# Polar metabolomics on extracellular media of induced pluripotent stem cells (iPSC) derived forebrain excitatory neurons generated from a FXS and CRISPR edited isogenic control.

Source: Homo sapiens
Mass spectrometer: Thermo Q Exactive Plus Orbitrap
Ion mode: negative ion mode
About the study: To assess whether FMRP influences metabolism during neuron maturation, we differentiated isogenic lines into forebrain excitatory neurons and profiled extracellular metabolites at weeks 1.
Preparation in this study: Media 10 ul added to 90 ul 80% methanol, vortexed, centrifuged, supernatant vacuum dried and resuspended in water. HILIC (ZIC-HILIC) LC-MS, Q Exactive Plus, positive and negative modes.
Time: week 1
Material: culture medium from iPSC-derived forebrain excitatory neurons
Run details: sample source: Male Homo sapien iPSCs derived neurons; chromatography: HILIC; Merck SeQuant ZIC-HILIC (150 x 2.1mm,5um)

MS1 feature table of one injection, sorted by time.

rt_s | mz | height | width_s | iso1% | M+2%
796 | 155.065 | 4.3e4 | 25 | - | -
796 | 218.068 | 4.1e4 | 10 | - | -
796 | 407.145 | 3.5e4 | 19 | - | -
796 | 341.109 | 3.2e4 | 23 | - | -
797 | 235.079 | 1.4e5 | 28 | - | -
797 | 179.124 | 1.3e5 | 25 | - | -
797 | 117.019 | 1.0e5 | 6 | - | -
797 | 134.071 | 8.4e4 | 13 | - | -
797 | 293.063 | 5.6e4 | 26 | - | -
797 | 177.041 | 4.8e4 | 7 | - | -
797 | 79.029 | 4.5e4 | 10 | - | -
797 | 76.003 | 4.2e4 | 10 | - | -
797 | 219.088 | 3.9e4 | 12 | - | -
797 | 141.029 | 3.6e4 | 7 | - | -
797 | 218.104 | 3.1e4 | 7 | - | -
797 | 126.019 | 3.1e4 | 7 | - | -
798 | 156.077 | 1.3e5 | 22 | - | -
798 | 384.193 | 4.4e4 | 16 | - | -
798 | 347.216 | 3.6e4 | 14 | 8 | -
798 | 335.027 | 3.4e4 | 32 | - | -
800 | 295.034 | 3.6e4 | 26 | - | -
801 | 118.050 | 1.6e5 | 174 | - | -
801 | 226.073 | 6.8e4 | 3 | - | -
801 | 125.899 | 3.8e4 | 6 | - | -
803 | 213.084 | 8.1e4 | 27 | - | -
803 | 110.071 | 4.4e4 | 45 | - | -
804 | 117.019 | 1.3e5 | 9 | - | -
804 | 228.089 | 1.2e5 | 6 | - | -
804 | 225.089 | 1.2e5 | 3 | - | -
804 | 237.089 | 9.1e4 | 3 | 5 | -
804 | 241.084 | 7.7e4 | 3 | - | -
804 | 255.101 | 7.3e4 | 6 | - | -
804 | 242.105 | 6.5e4 | 7 | - | -
804 | 244.084 | 6.5e4 | 3 | - | -
804 | 230.104 | 6.4e4 | 3 | - | -
804 | 240.089 | 6.3e4 | 3 | - | -
804 | 223.073 | 6.2e4 | 6 | - | -
804 | 230.068 | 5.1e4 | 3 | - | -
804 | 220.084 | 4.6e4 | 4 | - | -
804 | 207.088 | 4.4e4 | 25 | - | -
804 | 258.100 | 4.1e4 | 6 | - | -
804 | 226.085 | 3.6e4 | 4 | - | -
804 | 231.088 | 3.6e4 | 7 | - | -
804 | 227.105 | 3.5e4 | 4 | - | -
804 | 256.084 | 3.4e4 | 7 | - | -
804 | 268.096 | 3.1e4 | 7 | - | -
804 | 252.089 | 3.1e4 | 4 | - | -
806 | 151.039 | 3.4e4 | 129 | - | -
807 | 144.019 | 4.7e4 | 39 | - | -
807 | 94.037 | 3.9e4 | 30 | - | -
809 | 107.024 | 2.9e5 | 51 | - | -
809 | 82.040 | 2.2e5 | 29 | - | -
809 | 74.023 | 2.0e5 | 106 | - | -
809 | 117.020 | 1.4e5 | 7 | - | -
809 | 94.003 | 1.1e5 | 25 | - | -
809 | 143.035 | 8.4e4 | 35 | - | -
809 | 104.024 | 7.0e4 | 19 | - | -
809 | 199.073 | 6.9e4 | 42 | - | -
809 | 137.046 | 5.9e4 | 38 | - | -
809 | 76.003 | 5.9e4 | 4 | - | -
809 | 123.030 | 5.3e4 | 14 | - | -
809 | 79.029 | 5.2e4 | 17 | - | -
809 | 97.003 | 4.4e4 | 7 | - | -
809 | 94.040 | 4.3e4 | 30 | - | -
809 | 126.019 | 4.1e4 | 13 | - | -
809 | 172.070 | 3.9e4 | 25 | - | -
809 | 220.084 | 3.6e4 | 14 | - | -
809 | 112.050 | 3.6e4 | 14 | - | -
809 | 122.071 | 3.5e4 | 32 | - | -
809 | 178.073 | 3.5e4 | 14 | - | -
810 | 121.028 | 2.3e5 | 30 | - | -
810 | 125.899 | 4.1e4 | 29 | - | -
810 | 115.050 | 3.6e4 | 6 | - | -
810 | 192.077 | 3.5e4 | 14 | - | -
811 | 201.089 | 4.6e4 | 14 | - | -
811 | 186.067 | 3.9e4 | 9 | - | -
811 | 231.100 | 3.8e4 | 3 | - | -
811 | 215.057 | 3.3e4 | 9 | - | -
813 | 211.097 | 3.2e4 | 70 | - | -
814 | 95.060 | 3.1e4 | 9 | - | -
816 | 117.055 | 4.1e4 | 23 | - | -
816 | 72.008 | 3.1e4 | 17 | - | -
819 | 93.008 | 2.6e5 | 36 | - | -
819 | 117.020 | 1.3e5 | 7 | - | -
819 | 134.071 | 9.0e4 | 23 | - | -
819 | 155.035 | 8.0e4 | 28 | - | -
819 | 118.003 | 6.1e4 | 29 | - | -
819 | 224.094 | 5.2e4 | 29 | - | -
819 | 146.046 | 5.2e4 | 17 | - | -
819 | 117.045 | 5.1e4 | 23 | - | -
819 | 158.054 | 4.2e4 | 17 | - | -
819 | 197.057 | 4.1e4 | 6 | - | -
819 | 100.003 | 4.0e4 | 17 | - | -
819 | 155.045 | 3.8e4 | 22 | - | -
819 | 257.116 | 3.7e4 | 17 | - | -
819 | 294.111 | 3.3e4 | 4 | - | -
819 | 141.020 | 3.2e4 | 10 | - | -
819 | 153.066 | 3.1e4 | 15 | - | -
819 | 176.065 | 3.0e4 | 15 | - | -
819 | 206.046 | 3.0e4 | 9 | - | -
820 | 123.055 | 2.3e5 | 54 | - | -
820 | 74.992 | 1.6e5 | 39 | - | -
820 | 173.082 | 1.5e5 | 55 | - | -
820 | 176.057 | 5.9e4 | 51 | - | -
820 | 215.093 | 5.8e4 | 29 | - | -
820 | 170.046 | 5.7e4 | 20 | - | -
820 | 162.030 | 5.0e4 | 25 | - | -
820 | 188.093 | 4.9e4 | 25 | - | -
820 | 218.068 | 4.6e4 | 36 | - | -
820 | 172.070 | 4.1e4 | 19 | - | -
820 | 153.030 | 3.9e4 | 46 | - | -
820 | 141.066 | 3.5e4 | 26 | - | -
820 | 215.068 | 3.2e4 | 13 | - | -
820 | 168.041 | 3.0e4 | 14 | - | -
822 | 220.101 | 4.0e4 | 10 | - | -
822 | 252.100 | 3.8e4 | 44 | - | -
823 | 176.941 | 4.3e4 | 99 | - | -
823 | 238.949 | 3.2e4 | 6 | - | -
824 | 76.990 | 3.6e4 | 26 | - | -
824 | 172.976 | 3.0e4 | 25 | - | -
826 | 87.044 | 2.6e5 | 174 | - | -
826 | 128.034 | 1.8e5 | 7 | - | -
826 | 117.019 | 8.0e4 | 7 | - | -
826 | 140.977 | 3.7e4 | 17 | - | -
827 | 112.936 | 4.4e4 | 12 | - | -
827 | 141.030 | 3.4e4 | 25 | - | -
829 | 104.034 | 3.3e4 | 60 | - | -
830 | 164.939 | 3.3e4 | 19 | - | -
832 | 117.020 | 1.0e5 | 7 | - | -
832 | 158.071 | 7.9e4 | 54 | - | -
832 | 229.084 | 6.9e4 | 6 | - | -
832 | 267.100 | 4.5e4 | 7 | - | -
832 | 146.046 | 4.1e4 | 7 | - | -
832 | 201.089 | 3.6e4 | 19 | - | -
832 | 222.078 | 3.4e4 | 8 | - | -
832 | 215.057 | 3.1e4 | 6 | - | -
833 | 216.089 | 1.5e5 | 55 | - | -
833 | 158.046 | 1.4e5 | 49 | - | -
833 | 196.062 | 1.0e5 | 44 | - | -
833 | 156.056 | 1.0e5 | 38 | - | -
833 | 212.094 | 9.7e4 | 55 | - | -
833 | 134.071 | 6.4e4 | 10 | - | -
833 | 243.100 | 6.3e4 | 7 | - | -
833 | 182.046 | 6.3e4 | 20 | - | -
833 | 176.082 | 6.2e4 | 20 | - | -
833 | 239.105 | 5.9e4 | 9 | - | -
833 | 190.062 | 5.1e4 | 49 | - | -
833 | 251.105 | 4.5e4 | 12 | - | -
833 | 180.077 | 4.4e4 | 17 | - | -
833 | 227.068 | 4.4e4 | 4 | - | -
833 | 181.051 | 4.1e4 | 6 | - | -
833 | 123.030 | 4.0e4 | 13 | - | -
833 | 258.100 | 4.0e4 | 10 | - | -
833 | 71.012 | 3.4e4 | 62 | - | -
833 | 197.082 | 3.3e4 | 13 | - | -
833 | 108.032 | 3.1e4 | 17 | - | -
833 | 221.068 | 3.1e4 | 6 | - | -
833 | 264.101 | 3.0e4 | 15 | - | -
833 | 182.056 | 3.0e4 | 13 | - | -
833 | 164.065 | 3.0e4 | 22 | - | -
835 | 72.008 | 3.4e4 | 48 | - | -
835 | 84.019 | 3.4e4 | 13 | - | -
835 | 127.014 | 3.1e4 | 13 | - | -
836 | 103.039 | 4.1e4 | 65 | - | -
836 | 156.066 | 3.0e4 | 94 | - | -
839 | 121.028 | 1.9e5 | 7 | - | -
840 | 117.020 | 9.2e4 | 10 | - | -
840 | 212.057 | 3.9e4 | 10 | - | -
840 | 158.943 | 3.3e4 | 52 | - | -
840 | 181.051 | 3.1e4 | 6 | - | -
842 | 134.071 | 7.4e4 | 6 | - | -
842 | 249.089 | 3.1e4 | 4 | - | -
848 | 126.019 | 4.3e4 | 20 | - | -
848 | 254.105 | 3.8e4 | 4 | - | -
848 | 189.041 | 3.1e4 | 6 | - | -
849 | 74.992 | 1.7e5 | 26 | - | -
852 | 126.935 | 3.0e5 | 9 | - | -
854 | 76.003 | 5.2e4 | 23 | - | -
854 | 119.035 | 4.2e4 | 17 | - | -
854 | 213.186 | 4.0e4 | 22 | - | -
854 | 199.133 | 3.3e4 | 10 | - | -
854 | 187.073 | 3.3e4 | 6 | - | -
855 | 107.037 | 5.3e4 | 7 | - | -
856 | 93.044 | 3.0e4 | 12 | - | -
858 | 117.019 | 1.1e5 | 7 | - | -
858 | 132.983 | 3.8e4 | 90 | - | -
859 | 107.024 | 2.3e5 | 12 | - | -
859 | 128.034 | 2.1e5 | 137 | - | -
859 | 169.051 | 8.2e4 | 29 | - | -
859 | 155.035 | 6.4e4 | 22 | - | -
859 | 146.046 | 4.8e4 | 32 | - | -
859 | 117.055 | 3.7e4 | 39 | - | -
859 | 218.104 | 3.1e4 | 33 | - | -
859 | 181.072 | 3.1e4 | 7 | - | -
859 | 186.067 | 3.0e4 | 10 | - | -
861 | 147.067 | 2.8e5 | 35 | - | -
861 | 89.013 | 9.4e4 | 23 | - | -
861 | 143.035 | 5.2e4 | 10 | - | -
861 | 182.046 | 4.5e4 | 35 | - | -
861 | 219.088 | 4.2e4 | 7 | - | -
